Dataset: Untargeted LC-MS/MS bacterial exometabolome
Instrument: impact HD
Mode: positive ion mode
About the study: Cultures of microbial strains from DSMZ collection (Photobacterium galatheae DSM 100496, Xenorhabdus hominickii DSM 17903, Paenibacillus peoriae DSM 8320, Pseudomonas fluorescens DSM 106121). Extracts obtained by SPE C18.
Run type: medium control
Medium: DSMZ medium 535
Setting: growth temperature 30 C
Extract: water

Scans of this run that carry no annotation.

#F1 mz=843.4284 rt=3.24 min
86.0486|5
215.1132|9
227.0775|3
229.0923|3
229.1306|13
230.0911|5
244.1075|5
245.1020|4
284.1073|3
341.1665|4
344.1686|16
428.2076|4
440.2422|3
530.2994|3
588.3048|9
603.3449|6
744.3596|4
843.4291|100

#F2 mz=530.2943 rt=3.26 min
70.0132|8
120.0406|7
127.0479|32
128.0500|2
155.0480|50
156.0511|4
183.1204|4
217.1094|3
229.1313|100
230.1345|12
245.1071|2
274.1367|3
284.1212|7
302.1333|5
376.2134|3
399.1923|2

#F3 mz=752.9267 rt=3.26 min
215.1142|100
216.1168|11
226.0959|12
227.0797|18
229.1309|38
245.1052|12
316.1721|12
340.1460|27
344.1335|14
344.1689|98
453.2394|27
588.3023|51
635.3527|16
638.3523|22
653.3659|35
654.3624|13
714.3415|12
751.3706|11

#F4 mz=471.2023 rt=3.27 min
70.0130|47
74.0091|27
86.0487|19
120.0405|58
129.0272|21
157.0634|29
159.0452|21
167.0498|24
171.0452|68
185.0645|20
189.0577|69
212.0777|26
217.0572|73
229.1313|100
230.1346|15
288.1000|16
364.1085|15
382.1182|33

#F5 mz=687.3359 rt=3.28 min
70.0130|6
167.0503|5
189.0586|4
212.0772|14
217.0567|17
229.1312|100
230.1346|12
251.1290|7
288.1017|9
309.1298|5
343.1843|4
428.2066|7
439.2851|6
440.2434|20
441.2462|5
461.2798|4
534.2166|13
647.3054|6

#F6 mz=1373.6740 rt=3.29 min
212.0770|15
229.1310|32
440.2434|94
441.2462|21
534.2161|14
553.3320|12
647.3065|11
821.3381|21
822.3402|8
906.4297|10
916.4127|20
917.4147|9
934.4238|100
935.4276|44
936.4296|14
1086.5598|8
1145.5231|12
1373.6730|94

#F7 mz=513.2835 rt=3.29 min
70.0129|10
120.0408|12
171.1178|32
195.0853|7
199.1169|10
209.0658|6
217.1088|11
227.0788|6
245.0921|100
246.0962|12
342.1678|27
343.1710|6
358.2012|8
427.2622|12
455.2593|30
456.2622|10
472.2863|14
486.2663|6

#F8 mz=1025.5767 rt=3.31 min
245.0928|6
342.1677|9
373.1614|6
455.2590|13
555.3275|4
583.3231|36
584.3240|14
653.4044|8
654.4048|4
682.3947|9
683.3946|4
781.4659|38
782.4689|17
783.4701|4
827.4363|100
828.4389|47
829.4396|13
1025.5778|54

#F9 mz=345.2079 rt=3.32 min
70.0131|25
86.0489|9
110.0289|100
111.0319|7
138.0294|7
178.1040|29
179.1058|4
183.1198|9
206.1027|8
211.1185|4
223.1310|99
224.1337|15
229.1308|40
230.1327|4
251.1290|81
252.1318|11
319.1973|4
330.1789|6

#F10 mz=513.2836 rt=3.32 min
70.0133|14
120.0402|13
171.1178|30
195.0848|8
199.1165|10
209.0676|6
217.1084|13
227.0795|10
245.0925|100
246.0956|14
342.1678|28
343.1719|6
358.2004|9
427.2640|11
455.2587|31
456.2620|11
472.2878|15
486.2661|7

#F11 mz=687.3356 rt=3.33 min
110.0291|5
120.0402|6
183.1198|5
211.1186|7
212.0772|8
217.0572|9
223.1305|20
229.1312|100
230.1351|11
251.1291|33
331.1484|8
428.2070|18
429.2084|5
439.2846|25
440.2429|8
440.2907|6
461.2814|18
685.3694|16

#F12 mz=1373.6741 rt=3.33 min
212.0775|17
229.1314|43
230.0884|12
440.2433|100
441.2472|23
534.2161|15
553.3340|11
647.3048|10
821.3407|19
906.4232|8
916.4128|16
917.4266|9
934.4230|79
935.4250|34
936.4289|11
1086.5554|9
1145.5217|12
1373.6749|44

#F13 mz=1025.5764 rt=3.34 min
245.0928|8
342.1683|13
373.1602|6
455.2585|16
554.3314|9
583.3229|42
584.3247|16
653.4038|7
654.4049|7
682.3947|28
683.3978|11
781.4666|39
782.4678|17
827.4360|100
828.4382|50
829.4396|15
926.5075|6
1025.5762|74

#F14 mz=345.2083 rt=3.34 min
70.0132|23
86.0484|8
110.0289|92
111.0315|6
138.0294|7
178.1033|28
179.1059|4
183.1193|9
206.1026|5
211.1166|5
223.1311|100
224.1340|10
229.1311|34
230.1348|5
234.0998|3
251.1285|77
252.1333|11
330.1799|6

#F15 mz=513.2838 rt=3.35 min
70.0131|14
116.0292|17
120.0399|20
171.1188|27
199.0803|10
199.1170|12
217.1067|14
227.0781|10
243.1125|11
245.0925|100
246.0952|14
342.1675|29
358.1982|13
427.2620|18
455.2586|32
456.2621|9
472.2843|18
486.2676|14

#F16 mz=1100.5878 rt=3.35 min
217.1084|10
230.0904|17
245.1064|10
337.2114|24
360.1797|8
365.2066|41
366.2112|8
440.2444|10
527.2781|9
594.3242|100
595.3231|42
596.3167|8
609.3414|17
838.4505|39
839.4512|18
871.4777|19
872.4838|8
1100.5861|82

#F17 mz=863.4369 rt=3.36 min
141.0650|14
169.0653|21
227.0780|45
229.1312|37
230.0900|10
245.1046|11
316.1501|17
326.1570|54
327.1595|10
445.2367|12
473.2335|19
542.2613|16
548.2685|65
549.2715|21
613.3351|13
641.3311|27
788.4059|10
863.4369|100

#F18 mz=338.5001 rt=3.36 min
70.0131|24
84.0323|13
110.0288|100
120.0399|9
129.0639|32
130.0493|19
147.0775|33
155.0597|8
217.1093|18
226.1044|9
226.1298|10
240.1075|12
244.1432|75
245.1472|7
248.1295|11
249.1124|7
266.1393|14
313.1722|9

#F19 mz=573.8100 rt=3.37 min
70.0128|10
110.0291|22
116.0294|83
142.0505|8
183.1199|16
187.0786|100
188.0820|9
211.1181|15
215.0778|28
223.1317|11
229.1307|13
244.0719|8
251.1300|14
326.1927|8
344.1332|8
458.1846|10
494.2325|13
571.2716|9

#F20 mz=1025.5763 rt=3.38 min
197.1007|11
229.1301|9
342.1666|11
344.1703|13
455.2597|20
554.3326|10
583.3218|42
584.3251|17
653.4046|9
682.3941|43
683.3981|22
781.4666|33
782.4699|20
827.4376|99
828.4357|49
829.4363|15
926.5052|9
1025.5773|100

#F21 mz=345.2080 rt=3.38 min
70.0130|32
86.0482|9
110.0288|100
111.0316|10
120.0400|5
138.0290|8
147.0773|5
178.1034|28
183.1192|12
206.1015|9
211.1185|9
223.1311|98
224.1345|14
229.1308|39
251.1288|88
252.1323|11
319.1957|5
330.1794|6

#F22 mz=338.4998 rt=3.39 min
70.0136|21
84.0320|19
110.0292|100
111.0324|9
120.0412|18
129.0638|29
130.0480|25
147.0771|34
155.0584|11
217.1081|25
226.1055|11
226.1304|9
240.1059|10
244.1438|72
245.1463|10
248.1304|11
266.1417|20
313.1736|11

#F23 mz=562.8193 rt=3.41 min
70.0133|19
118.0453|17
171.1179|73
199.0803|53
199.1166|28
227.0788|68
229.0944|23
245.1057|25
292.1488|21
326.1572|22
342.1678|41
344.1688|100
345.1707|18
427.2624|18
455.2588|58
456.2622|17
472.2854|31
555.3290|21

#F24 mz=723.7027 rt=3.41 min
120.0404|35
205.0919|45
212.1118|20
226.0929|18
269.0872|23
296.1429|14
323.1572|46
360.1794|16
380.1599|26
395.2189|19
410.1947|21
430.2227|21
485.2332|21
527.2783|100
528.2812|24
673.3453|22
682.3550|23
682.8540|17

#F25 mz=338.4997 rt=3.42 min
70.0132|33
84.0321|13
110.0287|100
111.0318|8
120.0402|19
129.0629|21
130.0479|19
147.0774|30
155.0601|13
217.1080|25
226.1074|9
226.1308|10
244.1435|70
245.1054|8
245.1462|8
248.1296|8
266.1433|17
313.1715|12

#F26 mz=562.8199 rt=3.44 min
70.0131|18
118.0454|17
171.1179|73
199.0803|48
199.1166|30
227.0789|64
229.0944|23
245.1057|25
292.1487|21
326.1566|22
342.1677|39
344.1685|100
345.1721|17
427.2633|18
455.2583|63
472.2859|29
486.2652|16
555.3282|20

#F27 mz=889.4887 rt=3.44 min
217.1082|9
229.1309|24
230.1342|3
235.1209|3
245.1070|10
263.1183|9
286.1578|9
360.1791|8
383.2181|100
384.2213|22
385.2239|3
399.1935|6
507.2553|3
530.2947|5
627.3504|38
628.3536|15
790.4208|3
889.4893|22

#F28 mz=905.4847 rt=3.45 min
217.1099|12
219.1243|6
227.0786|18
245.1061|14
247.1198|8
316.1500|6
318.1664|9
344.1691|100
345.1709|17
415.2265|9
491.2459|11
534.3029|7
562.3012|15
588.3011|56
589.3044|17
659.3416|15
660.3446|6
905.4847|19

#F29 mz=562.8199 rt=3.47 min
70.0133|23
118.0455|21
120.0399|20
171.1178|86
199.0804|58
199.1167|29
227.0783|75
229.0941|25
245.1054|28
292.1484|20
326.1577|20
342.1676|49
344.1682|100
427.2622|21
455.2587|63
456.2614|18
472.2859|31
555.3282|20

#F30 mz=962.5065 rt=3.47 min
217.1085|17
227.0789|26
245.1049|17
268.1453|14
326.1565|53
327.1590|9
471.2174|19
473.2336|15
548.2684|100
549.2734|28
570.2913|27
740.4026|25
741.4066|11
792.3976|78
793.4003|38
794.4059|9
887.4753|11
962.5063|58

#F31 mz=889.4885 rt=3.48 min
155.0478|3
217.1086|8
229.1308|25
235.1217|4
245.1065|11
263.1193|10
286.1581|10
360.1799|9
383.2183|100
384.2214|21
399.1925|7
507.2558|3
530.2946|5
627.3510|40
628.3546|14
629.3522|3
790.4216|4
889.4888|19

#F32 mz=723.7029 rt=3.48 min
120.0396|23
205.0918|62
212.1132|23
226.0948|25
229.1318|21
244.1047|18
269.0860|22
323.1586|55
360.1805|49
380.1576|19
397.1541|19
430.2195|24
485.2375|19
527.2797|100
528.2810|36
673.3452|35
682.3566|19
682.8578|19

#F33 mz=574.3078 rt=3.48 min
70.0135|31
110.0291|22
116.0296|81
171.1178|73
183.1201|26
187.0787|100
211.1194|27
215.0787|24
217.0933|20
223.1313|32
229.1331|66
245.0983|20
251.1280|34
326.1942|27
426.2100|34
426.7117|21
474.7372|85
475.2414|60

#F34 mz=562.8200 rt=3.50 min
70.0131|29
72.0291|24
118.0454|24
171.1183|79
199.0804|50
199.1162|40
217.1081|21
227.0788|80
229.0944|26
229.1318|30
245.1038|30
292.1483|23
342.1679|59
344.1687|100
427.2639|22
455.2575|63
472.2835|36
486.2677|26

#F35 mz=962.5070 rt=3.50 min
217.1090|19
227.0780|25
229.1293|10
245.1050|22
268.1446|14
326.1560|47
471.2184|16
473.2304|12
548.2684|100
549.2708|30
570.2900|21
717.3592|9
740.4031|21
741.4059|12
792.3986|77
793.4000|31
887.4720|10
962.5118|49

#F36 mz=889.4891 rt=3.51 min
217.1097|9
229.1314|25
230.1331|4
235.1228|3
245.1065|10
263.1192|8
286.1590|11
360.1791|10
365.2073|3
383.2187|100
384.2215|20
399.1933|6
530.2960|6
627.3493|38
628.3542|13
629.3546|3
790.4174|4
889.4913|20

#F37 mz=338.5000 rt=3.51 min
70.0129|24
83.9961|8
84.0327|23
110.0289|100
120.0404|15
129.0635|21
130.0478|16
147.0783|34
155.0588|9
175.0716|13
184.0793|7
217.1074|23
226.1301|9
240.1059|8
244.1436|73
248.1277|8
266.1410|19
313.1748|10

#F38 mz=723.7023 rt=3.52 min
120.0409|21
205.0916|56
212.1125|20
226.0962|26
229.1316|21
269.0873|28
295.1596|20
323.1573|48
380.1604|17
397.1537|21
410.1954|21
430.2213|24
485.2348|22
527.2783|100
528.2841|30
673.3390|23
682.3522|32
682.8584|21

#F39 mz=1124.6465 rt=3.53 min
342.1684|8
344.1691|15
455.2578|13
472.2356|8
472.2863|4
583.3225|36
584.3268|14
585.3248|4
653.4060|8
682.3966|4
781.4648|40
782.4689|22
783.4678|6
829.4502|4
926.5063|100
927.5084|47
928.5078|15
1124.6461|41

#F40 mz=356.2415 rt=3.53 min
84.0333|2
86.0489|4
98.0519|12
110.0287|3
112.0703|4
154.1252|100
155.1281|7
183.1588|2
197.1373|21
211.1539|18
212.1592|2
239.1530|5
243.1481|45
244.1514|5
356.2421|2

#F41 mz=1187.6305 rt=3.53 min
245.0917|9
342.1656|11
373.1588|13
455.2596|17
583.3232|68
584.3250|22
666.3492|6
779.4426|8
781.4661|8
823.4818|7
827.4361|100
828.4382|45
829.4409|11
907.5007|18
908.5045|9
1025.5754|9
1151.6106|6
1187.6267|8

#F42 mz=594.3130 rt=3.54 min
70.0130|5
101.0262|5
120.0405|5
229.1305|5
234.1104|5
241.1321|5
245.0916|100
246.0937|14
342.1686|24
343.1725|8
427.2638|8
455.2578|21
456.2617|7
472.2835|9
486.2656|5
555.3319|5
583.3229|27
584.3294|8

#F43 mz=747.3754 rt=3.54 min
70.0126|9
86.0474|8
116.0294|8
211.1168|10
229.1315|14
233.1055|100
234.1076|13
261.1023|54
262.1060|8
279.1169|11
326.1931|7
372.1798|10
376.1761|38
377.1763|9
420.2116|6
469.2382|14
604.3162|6
632.3101|7

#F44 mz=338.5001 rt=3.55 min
70.0132|22
84.0331|14
110.0286|100
111.0326|8
120.0410|22
129.0641|20
130.0466|16
147.0777|21
155.0588|8
217.1077|18
226.1306|9
240.1050|10
244.1440|62
245.1471|10
248.1282|8
249.1076|9
266.1413|12
313.1766|9

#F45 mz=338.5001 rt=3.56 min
70.0128|29
84.0325|23
104.0084|9
110.0296|100
120.0399|14
129.0639|26
130.0473|16
147.0772|35
217.1088|17
226.1066|9
226.1287|8
240.1062|11
244.1434|66
245.1067|11
245.1456|7
248.1278|9
266.1420|19
313.1726|8

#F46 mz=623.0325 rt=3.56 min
229.1311|7
331.9381|6
351.9488|7
353.9424|4
393.9604|17
413.9674|12
415.9639|9
455.9807|14
457.9773|6
475.9881|17
477.9846|30
540.0035|83
541.0070|9
558.0144|27
623.0316|100

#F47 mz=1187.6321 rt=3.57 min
230.0908|7
245.0913|9
297.1634|7
355.1464|10
373.1605|14
455.2590|17
583.3227|66
584.3245|29
666.3579|7
779.4376|10
827.4362|100
828.4354|44
829.4420|20
907.5022|17
908.5034|7
1025.5803|11
1026.5764|7
1187.6235|7

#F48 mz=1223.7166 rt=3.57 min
342.1707|12
344.1682|14
395.2561|8
455.2613|15
456.2612|8
472.2328|12
583.3228|51
584.3294|20
752.4756|19
827.4401|13
880.5356|59
881.5378|29
882.5435|12
926.5080|100
927.5104|50
928.5161|13
1221.6888|10
1223.7231|58

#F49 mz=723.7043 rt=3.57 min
120.0416|34
205.0923|45
212.1133|23
226.0961|24
229.1314|33
244.1075|26
269.0855|25
296.1428|20
323.1570|55
380.6616|19
392.1797|18
397.1537|21
430.2216|29
485.2317|27
527.2800|100
528.2799|30
673.3460|21
682.3500|19

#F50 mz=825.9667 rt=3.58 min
197.0999|8
199.0804|10
227.0789|22
230.0900|21
296.1811|11
331.1490|16
344.1685|100
345.1712|20
395.2563|14
472.2362|7
496.3093|8
583.3239|35
584.3277|15
626.3527|19
707.4116|15
708.4152|7
725.4225|53
726.4263|19

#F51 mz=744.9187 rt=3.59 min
70.0132|9
169.1018|54
170.1053|6
197.1009|16
229.1307|100
230.1339|15
310.1964|6
338.1205|45
339.1243|9
409.1991|47
410.2001|9
437.1952|67
438.1986|17
550.2845|19
607.3071|10
624.8774|10
625.3796|10
686.3979|9

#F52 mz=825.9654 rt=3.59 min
199.0777|10
227.0783|22
229.1315|8
230.0898|24
296.1798|14
331.1468|13
344.1690|100
345.1719|18
395.2556|12
455.2571|8
583.3206|34
584.3292|12
608.3417|8
626.3513|15
707.4152|17
708.4075|8
725.4250|44
726.4234|16

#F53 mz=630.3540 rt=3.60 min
70.0130|5
110.0281|4
183.1198|3
187.0786|19
215.0770|5
229.1306|100
230.1348|13
251.1290|4
344.1325|2
458.1798|5
461.2794|3
494.2320|2
571.2725|4
607.3189|4

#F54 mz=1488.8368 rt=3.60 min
229.1271|1
230.0896|1
344.1678|1
669.3729|1
926.5070|1
1248.7687|1
1488.8363|100

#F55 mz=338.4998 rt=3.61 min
70.0134|25
84.0327|14
110.0287|100
120.0410|14
129.0628|30
130.0489|12
147.0774|39
184.0795|11
217.1075|20
226.1062|11
226.1315|14
231.0997|10
240.1071|10
244.1440|65
245.1501|9
248.1265|16
266.1403|15
313.1713|9

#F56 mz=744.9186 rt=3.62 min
70.0134|9
169.1017|58
170.1046|6
197.1003|14
229.1306|100
230.1344|15
310.1985|6
338.1204|46
339.1244|6
409.1992|38
410.2010|9
437.1954|58
438.1995|15
550.2850|15
551.2905|6
624.8766|10
625.3804|9
686.4053|9

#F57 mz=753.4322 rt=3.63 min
70.0121|6
169.1020|33
197.0992|10
229.1312|100
230.1339|13
338.1216|38
409.1982|31
410.2036|6
437.1955|60
438.2021|14
550.2823|19
551.2895|5
607.3113|10
624.8787|11
625.3823|8
686.4029|8
687.4057|6
699.3687|6

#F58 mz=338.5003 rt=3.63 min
70.0128|25
83.9970|9
84.0317|12
110.0291|100
120.0406|12
129.0639|28
130.0472|17
147.0782|32
155.0586|10
184.0773|9
217.1082|11
226.1055|9
226.1312|11
240.1052|9
244.1433|77
248.1308|11
266.1432|18
313.1688|13

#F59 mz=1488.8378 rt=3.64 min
229.1303|2
244.1025|1
344.1759|2
383.2207|2
455.2608|2
499.1819|1
583.3148|2
588.2903|2
909.4413|1
959.5501|1
1488.8345|100

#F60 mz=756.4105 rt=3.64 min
70.0128|6
169.1013|36
197.1001|9
229.1309|100
230.1339|19
338.1176|30
344.1693|7
409.1994|28
437.1957|61
438.1974|15
441.7567|6
550.2847|19
551.2916|6
607.3075|7
624.8802|10
625.3770|12
686.4026|6
756.4111|69

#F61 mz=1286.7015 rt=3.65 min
342.1664|10
344.1686|23
422.2198|7
455.2591|25
472.2340|24
583.3223|84
584.3265|28
585.3254|10
779.4415|10
781.4626|10
823.4782|7
907.4998|20
908.5068|13
926.5065|100
927.5104|51
928.5134|13
1124.6449|10
1125.6511|7

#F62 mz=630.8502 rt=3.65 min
70.0127|8
110.0293|3
183.1202|3
187.0792|32
188.0819|2
211.1179|3
215.0772|8
223.1293|3
229.1310|100
230.1332|14
231.1362|2
251.1281|7
344.1322|3
364.2209|2
458.1833|2
461.2816|3
571.2749|2
608.3104|3

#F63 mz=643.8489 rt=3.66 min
199.0810|19
213.1339|8
227.0791|36
228.0815|7
229.0959|13
241.1327|6
247.1081|7
342.1675|26
343.1732|8
344.1689|100
345.1719|17
427.2623|6
455.2582|24
456.2620|9
472.2887|8
555.3269|8
583.3232|54
584.3265|19

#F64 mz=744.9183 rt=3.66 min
169.1013|44
197.0999|16
229.1312|100
230.1341|9
338.1198|37
339.1267|7
367.2221|8
409.1997|38
410.2089|9
437.1938|62
438.1985|16
526.8157|7
550.2839|16
551.2849|7
607.3098|8
624.8776|11
625.3794|8
686.3986|8

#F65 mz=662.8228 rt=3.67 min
114.0487|9
213.1363|9
227.0816|9
229.1330|10
244.1076|12
341.1683|16
342.1726|9
344.1676|23
431.2047|8
482.7225|11
483.2198|8
553.2659|38
553.7659|25
554.2699|9
593.7913|10
602.8012|100
603.3016|69
603.8043|32

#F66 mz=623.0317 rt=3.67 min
331.9366|5
351.9480|6
393.9607|14
413.9684|10
415.9640|9
455.9805|12
457.9743|4
475.9875|12
477.9835|30
540.0032|78
541.0070|8
558.0159|26
623.0328|100

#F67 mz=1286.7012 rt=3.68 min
325.1578|9
342.1678|14
344.1701|23
455.2581|21
472.2337|29
583.3226|94
584.3238|33
585.3334|10
666.3477|9
779.4374|10
781.4639|10
823.4769|8
907.4992|23
908.4999|14
926.5055|100
927.5090|50
928.5134|17
1124.6567|11

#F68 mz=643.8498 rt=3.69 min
86.0490|8
199.0810|20
227.0784|43
229.0937|15
229.1303|16
241.1305|11
247.1012|8
342.1683|31
344.1685|100
345.1718|21
427.2595|9
428.2062|15
455.2572|32
472.2383|10
472.2861|10
555.3287|10
583.3229|68
584.3234|19

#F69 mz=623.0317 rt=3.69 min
331.9390|9
351.9480|7
393.9604|14
395.9539|5
413.9662|10
415.9639|12
455.9806|15
475.9876|16
477.9840|30
478.9858|4
540.0034|82
541.0057|10
558.0140|29
623.0321|100

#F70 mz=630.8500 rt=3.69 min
70.0126|13
86.0493|4
110.0276|6
183.1197|7
187.0789|26
188.0806|3
211.1162|5
215.0759|6
229.1299|100
230.1331|11
231.1371|4
243.1127|4
251.1296|5
284.1042|4
344.1331|3
415.2104|6
461.2812|3
608.2994|4

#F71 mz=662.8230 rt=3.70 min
203.0748|14
227.0793|20
229.0936|10
229.1304|22
244.1078|35
245.1022|15
341.1673|52
344.1688|26
482.7204|21
545.2574|11
553.2659|29
553.7732|18
583.3159|12
593.7973|16
602.8008|100
603.3010|74
603.8016|27
604.2928|12

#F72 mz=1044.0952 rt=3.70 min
229.1293|8
245.0914|100
246.0934|11
344.1709|6
355.1476|9
373.1599|9
409.2295|4
455.2592|5
472.2854|4
583.3260|25
584.3257|9
638.3462|5
827.4354|31
828.4321|17
865.4770|4
866.4759|4
926.5073|8
1032.6235|6

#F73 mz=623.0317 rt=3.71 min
289.9253|4
331.9391|9
351.9474|7
393.9614|14
413.9669|13
415.9616|11
455.9799|13
457.9771|6
475.9877|16
477.9846|34
540.0026|78
541.0042|8
558.0153|28
623.0317|100

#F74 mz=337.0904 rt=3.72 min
70.0138|19
83.9968|5
84.0322|24
110.0288|100
111.0319|7
120.0416|13
129.0639|14
130.0472|10
139.0861|9
147.0772|27
149.0720|5
168.0799|5
184.0798|7
244.1450|28
248.1269|6
249.1125|5
266.1407|8
337.0896|10
